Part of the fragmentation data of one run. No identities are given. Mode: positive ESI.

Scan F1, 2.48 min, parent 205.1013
<peaks>
91.054/34,
103.056/6,
115.053/45,
116.062/11,
117.056/48,
118.064/100,
119.068/12,
128.053/4,
130.065/44,
131.070/6,
132.080/18,
140.048/4,
142.064/29,
143.072/61,
144.080/21,
146.060/23,
159.091/5,
170.059/18
</peaks>

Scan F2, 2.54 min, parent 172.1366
<peaks>
65.038/10,
67.054/57,
68.057/5,
77.038/24,
79.054/15,
81.069/11,
91.054/78,
92.057/5,
93.069/41,
95.048/5,
95.085/100,
105.044/12,
109.100/14,
117.070/5,
119.085/8,
136.111/5,
137.095/10,
154.122/8
</peaks>

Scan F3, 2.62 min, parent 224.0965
<peaks>
79.041/42,
80.014/8,
80.049/5,
91.054/11,
105.068/5,
107.034/17,
108.041/6,
117.059/16,
120.081/5,
132.080/29,
135.031/100,
141.958/6,
144.080/5,
153.040/11,
161.058/6,
172.041/8,
173.046/5,
188.069/10
</peaks>

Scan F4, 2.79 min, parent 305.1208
<peaks>
110.069/10,
124.076/12,
130.091/4,
134.060/100,
135.062/7,
138.128/5,
146.092/6,
152.000/5,
152.071/49,
154.125/4,
164.101/5,
179.133/4
</peaks>

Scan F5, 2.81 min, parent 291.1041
<peaks>
70.068/6,
82.063/7,
84.045/7,
84.079/10,
91.053/15,
92.049/5,
109.053/6,
110.060/81,
111.064/7,
118.041/6,
119.052/6,
134.058/9,
135.031/8,
136.072/10,
138.054/100,
201.100/7,
266.142/6,
273.087/6
</peaks>

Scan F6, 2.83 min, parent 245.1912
<peaks>
69.070/13,
84.959/6,
85.083/6,
86.097/100,
105.069/6,
130.063/7,
144.076/6,
156.079/10
</peaks>

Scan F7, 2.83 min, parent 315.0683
<peaks>
70.065/4,
110.071/4,
140.049/2,
179.057/10,
195.054/12,
196.044/3,
207.054/8,
223.049/16,
224.034/3,
235.049/37,
236.051/9,
251.044/25,
252.049/3,
279.039/100,
280.045/16,
281.047/5,
297.052/25,
298.053/6
</peaks>

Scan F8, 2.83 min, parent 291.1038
<peaks>
67.041/5,
82.064/10,
92.049/6,
108.042/12,
110.060/100,
132.084/6,
138.056/52,
139.057/15,
140.006/7,
146.063/8,
158.064/7,
171.133/7,
173.060/6,
188.067/11,
227.083/25,
271.066/6,
274.115/6
</peaks>

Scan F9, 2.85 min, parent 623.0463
<peaks>
289.942/7,
331.953/13,
351.959/5,
393.971/16,
413.977/10,
415.973/12,
455.988/16,
457.983/6,
475.991/22,
477.990/31,
478.983/6,
540.006/100,
541.010/10,
558.016/32
</peaks>

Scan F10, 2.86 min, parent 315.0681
<peaks>
70.065/5,
72.081/3,
84.080/3,
86.095/3,
116.069/3,
179.058/8,
195.055/17,
207.056/8,
223.050/11,
224.036/6,
235.051/39,
236.054/6,
239.149/7,
251.044/28,
252.040/3,
279.040/100,
280.040/10,
297.049/20
</peaks>

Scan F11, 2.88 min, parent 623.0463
<peaks>
289.944/6,
331.955/8,
333.948/4,
351.957/9,
353.955/4,
373.961/4,
393.972/19,
413.978/12,
415.973/12,
455.990/14,
457.984/6,
475.993/20,
477.989/30,
478.991/5,
540.006/100,
541.003/11,
558.016/34
</peaks>

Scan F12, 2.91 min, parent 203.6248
<peaks>
65.039/3,
70.065/43,
84.081/80,
84.964/3,
85.082/3,
91.054/100,
92.057/8,
110.095/25,
112.110/4,
115.012/2,
115.054/4,
116.070/19,
117.069/21,
123.074/3,
127.122/6,
142.085/3,
155.116/3,
173.130/6
</peaks>

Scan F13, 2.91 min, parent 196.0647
<peaks>
80.050/72,
81.033/3,
81.052/5,
93.033/3,
93.054/2,
107.048/8,
108.044/100,
109.049/5,
110.060/4,
122.059/4,
135.044/4,
136.038/56,
150.055/3,
178.050/7
</peaks>

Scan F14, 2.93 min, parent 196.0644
<peaks>
65.039/2,
80.049/78,
81.033/3,
81.052/5,
92.049/5,
108.044/100,
109.048/6,
110.059/4,
136.039/36,
178.048/5
</peaks>

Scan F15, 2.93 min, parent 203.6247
<peaks>
65.039/5,
70.065/45,
71.065/3,
84.080/90,
85.084/4,
86.096/6,
91.054/100,
92.061/3,
93.070/3,
109.088/3,
110.096/26,
115.054/5,
116.070/19,
117.070/10,
127.122/5,
142.085/8,
155.116/7,
156.102/4
</peaks>

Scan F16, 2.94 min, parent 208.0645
<peaks>
65.040/3,
70.064/3,
77.039/3,
89.038/22,
91.057/7,
92.049/12,
105.046/4,
106.064/3,
107.048/6,
116.050/100,
117.054/8,
134.060/35,
144.043/58,
145.046/4,
148.039/10,
154.037/4,
162.053/88
</peaks>

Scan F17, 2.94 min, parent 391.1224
<peaks>
108.044/5,
110.060/2,
136.039/46,
137.042/3,
152.070/5,
178.049/100,
179.052/9,
196.060/71,
197.063/6
</peaks>

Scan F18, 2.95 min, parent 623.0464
<peaks>
234.008/6,
252.019/5,
331.955/6,
341.083/6,
385.070/19,
393.973/14,
403.083/6,
413.977/8,
415.972/12,
429.058/18,
447.069/8,
455.987/12,
457.982/5,
475.991/16,
477.988/35,
540.006/100,
541.007/8,
558.017/24
</peaks>

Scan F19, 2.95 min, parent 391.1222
<peaks>
108.044/7,
110.060/3,
136.039/54,
137.041/6,
152.070/4,
178.049/100,
179.053/10,
196.060/70,
197.063/6
</peaks>

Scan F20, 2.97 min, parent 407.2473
<peaks>
84.081/100,
86.097/36,
96.044/12,
108.045/15,
128.106/13,
135.079/12,
136.038/12,
142.085/16,
164.106/53,
168.101/14,
178.050/12,
196.133/21,
212.126/81,
230.138/84,
246.149/42,
277.188/16,
323.197/64,
371.218/14
</peaks>

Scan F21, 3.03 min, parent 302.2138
<peaks>
70.065/14,
72.081/47,
84.042/9,
84.080/27,
86.096/100,
87.100/10,
91.055/14,
108.044/8,
110.070/8,
115.087/9,
116.069/8,
134.060/20,
143.077/7,
146.022/9,
148.038/7,
165.069/8,
192.049/6,
242.057/7
</peaks>

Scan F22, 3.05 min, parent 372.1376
<peaks>
104.050/28,
120.043/21,
132.044/60,
134.060/18,
146.023/87,
148.038/42,
160.039/100,
164.033/35,
176.034/48,
178.049/44,
186.055/24,
190.049/57,
204.028/40,
214.050/25,
218.044/50,
232.059/55,
236.058/25,
250.073/19
</peaks>

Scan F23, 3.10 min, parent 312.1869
<peaks>
103.056/6,
117.069/7,
123.044/11,
167.070/100,
168.073/12,
183.093/6,
197.129/5
</peaks>

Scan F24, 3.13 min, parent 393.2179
<peaks>
70.065/20,
72.080/28,
84.080/18,
86.096/59,
97.064/9,
110.069/22,
116.069/13,
120.081/38,
136.074/26,
186.094/10,
215.078/10,
216.087/100,
217.091/21,
218.100/10,
230.099/12,
240.089/64,
241.091/16,
300.110/13
</peaks>

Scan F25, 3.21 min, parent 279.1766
<peaks>
65.039/4,
80.050/4,
86.096/3,
91.054/3,
92.049/22,
93.069/6,
103.054/34,
107.061/3,
108.044/24,
120.080/100,
121.083/8,
122.070/3,
124.086/40,
125.091/3,
156.011/6,
186.032/4,
204.046/3,
213.116/4
</peaks>

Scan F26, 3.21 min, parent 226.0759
<peaks>
79.043/10,
92.049/30,
107.038/7,
111.043/5,
120.044/89,
135.031/30,
148.038/100,
149.043/11,
166.049/11
</peaks>

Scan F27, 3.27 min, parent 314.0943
<peaks>
92.049/7,
120.043/13,
131.034/2,
135.030/5,
148.039/100,
149.041/9,
166.049/28,
252.057/2
</peaks>

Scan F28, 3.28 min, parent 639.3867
<peaks>
86.096/6,
116.071/8,
157.133/8,
185.129/16,
201.086/5,
213.123/100,
214.126/9,
243.134/5,
263.099/5,
277.156/5,
314.170/22,
315.177/10,
326.105/7,
382.229/8,
443.086/5,
562.122/6,
602.021/9
</peaks>

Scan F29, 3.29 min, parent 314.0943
<peaks>
86.095/19,
92.049/6,
97.063/3,
120.043/23,
120.081/3,
121.048/4,
131.033/3,
135.034/5,
139.018/3,
148.038/100,
149.042/7,
166.051/21,
167.056/6,
171.098/2,
209.132/3,
296.073/3
</peaks>

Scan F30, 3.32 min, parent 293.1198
<peaks>
86.096/4,
116.047/3,
144.082/7,
146.060/3,
172.077/4,
173.080/4,
174.052/6,
186.092/3,
203.092/3,
214.085/6,
215.089/4,
230.081/13,
231.082/4,
232.094/5,
258.076/100,
259.080/9,
275.102/16,
276.080/6
</peaks>

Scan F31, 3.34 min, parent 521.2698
<peaks>
86.093/22,
116.070/25,
119.087/26,
120.079/100,
121.087/32,
136.074/47,
143.118/33,
158.098/26,
203.104/87,
215.135/30,
279.090/27,
291.145/35,
518.143/22
</peaks>

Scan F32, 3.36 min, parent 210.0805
<peaks>
79.053/3,
80.049/86,
81.032/4,
84.958/5,
92.050/5,
108.044/100,
108.088/3,
109.029/6,
109.060/5,
110.059/9,
136.039/53,
164.069/7,
192.062/10
</peaks>

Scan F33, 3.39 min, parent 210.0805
<peaks>
65.038/3,
80.049/95,
81.034/2,
81.053/3,
84.958/2,
92.049/7,
93.032/2,
108.044/100,
109.027/4,
109.047/4,
110.060/5,
136.038/21,
192.063/2
</peaks>

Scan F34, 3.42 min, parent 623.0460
<peaks>
269.937/5,
289.946/4,
331.953/9,
351.961/8,
393.971/15,
413.978/11,
415.972/12,
455.988/18,
457.982/5,
475.994/19,
477.989/32,
540.006/100,
541.010/11,
558.018/31
</peaks>

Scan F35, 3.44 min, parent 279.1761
<peaks>
86.097/21,
91.054/4,
93.067/6,
103.054/31,
120.080/100,
121.083/16,
128.064/4,
200.031/7
</peaks>

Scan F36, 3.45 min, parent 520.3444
<peaks>
84.079/53,
89.061/100,
102.056/55,
116.074/52,
129.101/70,
133.084/69,
177.108/92,
233.090/56,
321.073/60,
343.102/43
</peaks>

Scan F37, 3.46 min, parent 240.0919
<peaks>
77.039/3,
78.035/3,
79.041/35,
80.048/4,
91.054/3,
105.053/2,
106.064/59,
107.036/29,
108.038/2,
119.070/4,
134.060/39,
135.031/100,
135.062/3,
136.033/6,
153.042/20,
162.054/83,
163.058/2,
180.067/7
</peaks>

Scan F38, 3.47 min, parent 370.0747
<peaks>
86.096/8,
92.051/9,
108.043/82,
109.051/7,
110.059/65,
121.052/8,
124.041/8,
126.055/53,
127.059/7,
133.037/7,
138.054/100,
139.063/8,
155.001/7,
170.026/98,
171.029/10,
181.040/27,
201.047/32,
322.063/14
</peaks>

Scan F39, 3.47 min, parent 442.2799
<peaks>
84.081/7,
86.094/6,
107.047/15,
129.100/6,
149.058/8,
164.083/6,
205.132/25,
206.117/100,
207.121/24,
220.134/9,
221.131/6,
270.091/7,
276.208/14,
277.192/14,
287.141/6,
364.807/6,
425.252/7,
439.231/8
</peaks>

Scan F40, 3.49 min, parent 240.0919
<peaks>
77.039/4,
78.034/5,
79.041/51,
80.045/6,
106.064/78,
107.035/42,
107.068/6,
108.042/5,
134.060/50,
135.031/100,
135.060/5,
136.034/11,
136.080/5,
153.041/23,
162.055/90,
163.055/7,
174.055/5,
180.063/9
</peaks>

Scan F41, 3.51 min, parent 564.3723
<peaks>
89.059/73,
126.054/21,
133.084/100,
177.109/19,
207.065/17,
268.195/20,
481.178/18,
547.335/24,
547.947/22,
561.316/21
</peaks>

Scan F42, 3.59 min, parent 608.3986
<peaks>
89.059/91,
120.079/54,
130.051/49,
133.084/100,
177.112/37,
197.126/65,
201.124/58,
215.138/38,
223.107/51,
393.154/34,
422.214/34,
528.996/34,
539.435/34
</peaks>

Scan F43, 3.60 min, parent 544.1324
<peaks>
86.097/2,
92.048/10,
120.081/7,
122.059/11,
138.056/3,
152.071/35,
153.075/3,
166.086/3,
184.043/24,
185.048/6,
334.100/3,
335.106/3,
368.088/100,
369.091/14,
370.085/6
</peaks>

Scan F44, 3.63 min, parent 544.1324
<peaks>
92.050/10,
120.080/3,
122.059/11,
136.076/3,
138.056/3,
140.070/3,
152.070/43,
153.073/6,
157.098/3,
184.043/29,
185.050/6,
201.123/3,
215.139/3,
249.123/4,
335.108/5,
368.087/100,
369.090/20,
370.081/5
</peaks>

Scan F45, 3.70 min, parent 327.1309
<peaks>
84.042/12,
93.044/16,
108.044/26,
109.047/16,
110.069/13,
126.010/13,
134.070/11,
141.022/100,
143.037/21,
162.063/12,
169.029/14,
169.053/28,
183.069/35,
186.071/11,
211.067/11,
221.049/16,
224.093/11,
257.070/10
</peaks>

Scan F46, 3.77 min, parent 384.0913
<peaks>
65.038/9,
92.049/100,
93.053/5,
94.063/3,
122.059/23,
123.060/3,
130.064/3,
136.037/3,
137.047/11,
138.054/15,
152.070/18,
153.073/4,
154.030/3,
180.103/3,
181.043/4,
184.043/35,
185.044/4,
201.047/7
</peaks>

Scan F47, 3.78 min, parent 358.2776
<peaks>
86.097/5,
106.063/11,
111.108/4,
134.059/19,
151.038/4,
162.055/100,
163.057/6,
180.065/21,
180.099/4,
192.081/4,
195.062/4,
210.086/6,
245.951/4
</peaks>

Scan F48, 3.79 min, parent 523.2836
<peaks>
72.082/48,
133.090/34,
166.085/33,
180.101/44,
187.140/51,
235.107/53,
243.137/59,
270.182/95,
271.176/41,
289.157/36,
329.185/41,
369.140/35,
392.141/47,
431.265/43,
520.263/100,
520.767/66,
521.258/91,
521.769/42
</peaks>

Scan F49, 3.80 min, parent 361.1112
<peaks>
79.054/2,
106.064/11,
116.048/2,
134.060/19,
162.054/100,
163.057/9,
180.065/38
</peaks>

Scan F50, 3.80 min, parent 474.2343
<peaks>
86.095/4,
120.078/4,
137.067/5,
169.059/9,
180.101/9,
206.080/3,
239.083/3,
251.087/4,
276.086/3,
281.062/3,
281.091/10,
286.160/3,
288.848/4,
299.103/100,
300.105/21,
301.110/5,
317.113/94,
318.116/22
</peaks>

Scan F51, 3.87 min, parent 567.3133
<peaks>
89.059/55,
155.071/55,
159.088/39,
177.111/55,
180.102/51,
181.105/32,
243.123/40,
275.102/33,
334.136/31,
335.161/39,
339.163/37,
393.208/56,
453.467/34,
504.957/33,
547.288/36,
564.290/100,
564.790/76,
565.287/56
</peaks>

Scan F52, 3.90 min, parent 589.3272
<peaks>
89.060/15,
111.043/13,
133.085/37,
177.112/21,
180.104/18,
213.112/14,
229.155/14,
243.124/21,
437.249/28,
466.198/15,
481.258/20,
525.296/15,
559.430/14,
579.778/13,
586.305/100,
586.812/43,
587.232/12,
587.294/21
</peaks>

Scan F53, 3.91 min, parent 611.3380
<peaks>
64.028/23,
89.060/30,
133.087/41,
177.109/24,
239.154/23,
285.134/23,
287.148/26,
305.158/30,
307.120/32,
318.918/26,
375.202/27,
529.934/24,
600.331/29,
608.316/100,
608.823/45
</peaks>

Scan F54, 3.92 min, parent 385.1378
<peaks>
126.011/25,
134.072/24,
141.023/100,
143.038/25,
162.066/38,
167.038/17,
169.029/23,
169.053/22,
179.036/21,
183.070/41,
185.085/14,
193.054/42,
195.034/18,
211.072/24,
211.099/19,
221.049/44,
263.095/19,
315.076/15
</peaks>

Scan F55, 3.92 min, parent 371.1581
<peaks>
97.028/12,
120.055/13,
126.011/20,
141.021/100,
143.037/13,
162.064/24,
169.029/29,
169.055/44,
179.040/17,
183.068/40,
193.054/26,
195.032/39,
211.075/18,
211.103/24,
221.048/54,
221.080/14,
239.097/16,
263.096/16
</peaks>

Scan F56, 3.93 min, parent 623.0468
<peaks>
331.952/8,
393.971/15,
413.976/9,
415.974/13,
455.986/13,
457.983/8,
475.993/20,
477.989/36,
540.006/100,
541.009/12,
558.018/34
</peaks>

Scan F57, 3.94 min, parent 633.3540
<peaks>
89.058/55,
133.083/100,
177.110/73,
371.191/44,
413.130/45,
454.282/41,
481.269/46,
495.086/47,
630.339/76,
630.822/63,
631.317/51,
631.368/64
</peaks>

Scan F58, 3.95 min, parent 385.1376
<peaks>
96.044/13,
120.055/14,
123.997/13,
126.012/24,
134.071/16,
141.022/100,
143.038/41,
162.064/21,
167.038/18,
169.028/20,
169.055/30,
179.038/21,
183.069/40,
193.054/31,
211.070/19,
211.100/15,
221.047/37,
263.094/14
</peaks>

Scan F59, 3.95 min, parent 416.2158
<peaks>
73.028/5,
107.049/23,
108.049/4,
121.028/26,
147.045/4,
165.054/100,
166.058/10,
183.082/4,
192.044/4,
207.065/72,
208.068/12,
211.074/18,
239.071/9,
251.091/31,
252.093/6,
271.098/5,
357.132/28,
358.137/7
</peaks>

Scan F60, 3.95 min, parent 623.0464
<peaks>
331.951/7,
351.962/6,
393.970/18,
413.977/11,
415.972/11,
455.987/18,
475.992/16,
477.989/33,
540.005/100,
541.011/11,
558.017/29,
559.022/6
</peaks>

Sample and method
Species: Homo sapiens
MS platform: maXis
Preparation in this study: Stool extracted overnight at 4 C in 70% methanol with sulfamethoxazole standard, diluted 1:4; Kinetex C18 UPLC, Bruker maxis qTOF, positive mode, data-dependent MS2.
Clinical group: Crohn's disease
Material: feces
Data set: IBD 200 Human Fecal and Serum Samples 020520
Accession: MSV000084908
